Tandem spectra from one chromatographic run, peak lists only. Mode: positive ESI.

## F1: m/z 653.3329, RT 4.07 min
masses = np.array([127.040, 130.063, 130.090, 133.084, 136.074, 173.131, 180.102, 182.083, 192.101, 241.087, 281.194, 302.143, 312.229, 317.106, 320.107, 353.154, 374.147, 401.166, 474.171, 493.238, 651.270, 653.334])
heights = np.array([2, 2, 2, 2, 3, 2, 3, 2, 2, 2, 2, 2, 2, 2, 2, 2, 2, 2, 3, 2, 3, 100])

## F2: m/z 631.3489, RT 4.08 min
masses = np.array([120.082, 155.073, 156.075, 173.079, 177.043, 180.099, 203.095, 217.111, 219.075, 316.157, 344.121, 383.140, 385.162, 408.088, 427.135, 429.220, 488.160, 535.137, 585.235, 589.290, 628.240, 629.311])
heights = np.array([13, 19, 7, 11, 8, 8, 10, 8, 9, 7, 7, 8, 7, 7, 7, 8, 8, 7, 7, 8, 10, 100])

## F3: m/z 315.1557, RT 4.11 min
masses = np.array([108.079, 120.077, 139.048, 145.019, 161.065, 163.029, 174.072, 181.039, 183.077, 189.046, 196.085, 207.051, 215.075, 226.073, 227.105, 233.068, 239.107, 251.076, 255.064, 277.095, 293.138, 315.155])
heights = np.array([43, 41, 35, 53, 42, 53, 33, 34, 43, 51, 71, 55, 35, 34, 73, 77, 41, 64, 54, 79, 61, 100])

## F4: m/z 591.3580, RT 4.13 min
masses = np.array([116.069, 120.083, 133.085, 134.092, 143.114, 177.113, 180.101, 182.082, 187.107, 202.122, 215.143, 216.106, 221.140, 226.117, 231.096, 235.115, 235.143, 270.119, 301.053, 392.154, 429.196, 573.216])
heights = np.array([12, 17, 100, 17, 12, 61, 16, 12, 13, 12, 15, 12, 11, 12, 13, 12, 12, 12, 11, 12, 11, 11])

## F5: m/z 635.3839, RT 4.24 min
masses = np.array([110.069, 120.081, 127.084, 131.071, 133.086, 134.089, 147.064, 155.071, 164.070, 175.094, 177.112, 180.101, 190.054, 223.073, 263.112, 291.168, 300.156, 309.179, 315.135, 329.145, 347.161, 452.207])
heights = np.array([14, 18, 13, 12, 100, 13, 13, 19, 12, 15, 42, 19, 13, 12, 12, 13, 12, 13, 19, 13, 15, 13])

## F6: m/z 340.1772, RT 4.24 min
masses = np.array([122.063, 126.042, 126.086, 136.075, 137.057, 164.072, 165.052, 165.069, 180.102, 182.113, 184.073, 188.070, 194.115, 196.091, 199.110, 224.152, 229.135, 254.120, 257.128, 302.824, 323.143, 338.193])
heights = np.array([58, 54, 54, 52, 89, 76, 47, 88, 100, 49, 65, 46, 45, 46, 61, 55, 54, 48, 45, 45, 47, 50])

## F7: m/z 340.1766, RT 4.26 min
masses = np.array([97.073, 120.079, 121.088, 137.061, 137.081, 146.062, 150.054, 155.078, 164.069, 166.085, 175.083, 180.105, 184.081, 220.030, 222.082, 236.121, 239.119, 250.095, 302.119, 313.162, 320.112, 337.666])
heights = np.array([52, 58, 64, 42, 47, 48, 60, 47, 100, 73, 49, 81, 42, 52, 87, 44, 43, 45, 43, 53, 42, 43])

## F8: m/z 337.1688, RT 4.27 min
masses = np.array([96.082, 124.076, 130.067, 131.080, 136.075, 137.066, 150.096, 161.063, 163.026, 164.070, 164.106, 165.075, 166.088, 180.096, 182.082, 218.154, 231.078, 249.124, 250.126, 251.078, 293.147, 337.171])
heights = np.array([11, 20, 13, 12, 59, 14, 13, 17, 13, 100, 12, 17, 13, 12, 17, 12, 13, 12, 11, 11, 12, 12])

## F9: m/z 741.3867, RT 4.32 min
masses = np.array([120.082, 150.089, 164.071, 183.082, 198.112, 219.120, 229.153, 327.127, 329.118, 336.151, 343.192, 377.154, 393.131, 397.139, 399.208, 427.260, 504.180, 506.251, 618.257, 645.746, 726.296, 741.386])
heights = np.array([3, 3, 2, 3, 3, 2, 3, 3, 3, 3, 3, 3, 2, 3, 3, 3, 2, 3, 2, 4, 2, 100])

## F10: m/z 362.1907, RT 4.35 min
masses = np.array([126.093, 133.099, 149.058, 160.074, 175.082, 177.052, 178.078, 180.099, 184.039, 198.081, 201.084, 205.079, 228.074, 260.176, 268.156, 271.092, 274.099, 276.123, 304.124, 316.083, 325.115, 362.189])
heights = np.array([76, 85, 80, 79, 89, 77, 75, 86, 80, 74, 77, 92, 83, 87, 84, 83, 82, 80, 83, 86, 76, 100])

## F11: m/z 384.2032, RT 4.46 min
masses = np.array([108.048, 110.058, 120.079, 124.071, 130.062, 133.087, 139.039, 144.075, 149.060, 150.088, 166.087, 178.096, 180.101, 181.094, 190.103, 195.070, 202.086, 205.048, 205.125, 245.069, 310.069, 384.207])
heights = np.array([40, 43, 44, 38, 40, 58, 38, 40, 38, 38, 61, 55, 96, 47, 41, 39, 37, 100, 56, 38, 46, 72])

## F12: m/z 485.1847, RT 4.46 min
masses = np.array([120.080, 122.058, 130.064, 150.054, 152.069, 159.089, 180.100, 197.129, 218.082, 251.119, 263.120, 281.127, 290.123, 293.106, 299.055, 300.125, 319.111, 343.137, 360.136, 467.170, 482.251, 485.191])
heights = np.array([25, 23, 26, 100, 27, 33, 36, 24, 19, 21, 19, 52, 25, 20, 22, 27, 46, 22, 27, 25, 19, 19])

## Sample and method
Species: Homo sapiens
Instrument: maXis
Study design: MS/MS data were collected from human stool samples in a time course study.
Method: maXis instrument, MS/MS
Material: stool
Title: Human Stool Study from Human Stool
